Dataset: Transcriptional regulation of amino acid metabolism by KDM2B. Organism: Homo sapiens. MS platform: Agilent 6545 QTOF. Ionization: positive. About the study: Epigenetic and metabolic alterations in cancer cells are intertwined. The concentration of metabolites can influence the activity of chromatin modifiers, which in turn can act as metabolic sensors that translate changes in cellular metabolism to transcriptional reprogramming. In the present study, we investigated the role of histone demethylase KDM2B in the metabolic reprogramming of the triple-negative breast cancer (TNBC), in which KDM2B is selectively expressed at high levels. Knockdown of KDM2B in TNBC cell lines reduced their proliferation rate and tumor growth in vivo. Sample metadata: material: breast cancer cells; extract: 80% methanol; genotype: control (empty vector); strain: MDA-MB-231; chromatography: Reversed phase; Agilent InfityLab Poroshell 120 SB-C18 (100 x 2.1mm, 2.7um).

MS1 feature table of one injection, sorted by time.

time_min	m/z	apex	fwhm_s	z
1.24	279.0466	1.9e5	3	-
1.24	791.8138	1.9e5	3	-
1.24	377.0318	1.7e5	3	-
1.25	331.1106	9.5e5	5	-
1.25	85.0289	9.5e5	7	-
1.25	86.0604	8.3e5	5	-
1.25	404.8467	8.1e5	6	-
1.25	112.9999	7.8e5	5	-
1.25	166.0528	4.3e5	5	-
1.25	271.0528	3.3e5	3	-
1.25	103.0392	3.3e5	7	-
1.25	186.9996	3.1e5	4	-
1.25	405.0089	3.1e5	3	-
1.25	470.0636	2.4e5	3	-
1.25	520.7643	2.3e5	4	-
1.25	706.0637	2.2e5	3	-
1.25	869.9845	1.7e5	5	-
1.25	339.3347	1.5e5	5	-
1.25	264.9106	1.5e5	3	-
1.26	245.1349	1.4e6	3	-
1.26	608.0867	1.4e6	12	1
1.26	136.0479	9.7e5	5	-
1.26	282.1177	9.1e5	5	-
1.26	173.1643	6.0e5	3	-
1.26	404.0249	5.1e5	6	-
1.26	750.0287	4.1e5	6	1
1.26	440.9253	4.0e5	5	-
1.26	181.0329	3.7e5	5	-
1.26	452.0537	3.5e5	4	-
1.26	168.0321	2.4e5	5	-
1.26	891.9671	2.0e5	4	-
1.26	332.9120	1.6e5	7	-
1.26	474.0351	1.6e5	6	-
1.26	416.4163	1.5e5	23	-
1.27	122.0712	1.4e6	10	-
1.27	772.0107	7.1e5	8	1
1.27	267.1067	6.5e5	10	-
1.27	354.0765	6.4e5	7	-
1.27	229.1291	5.2e5	3	-
1.27	315.1419	4.3e5	3	-
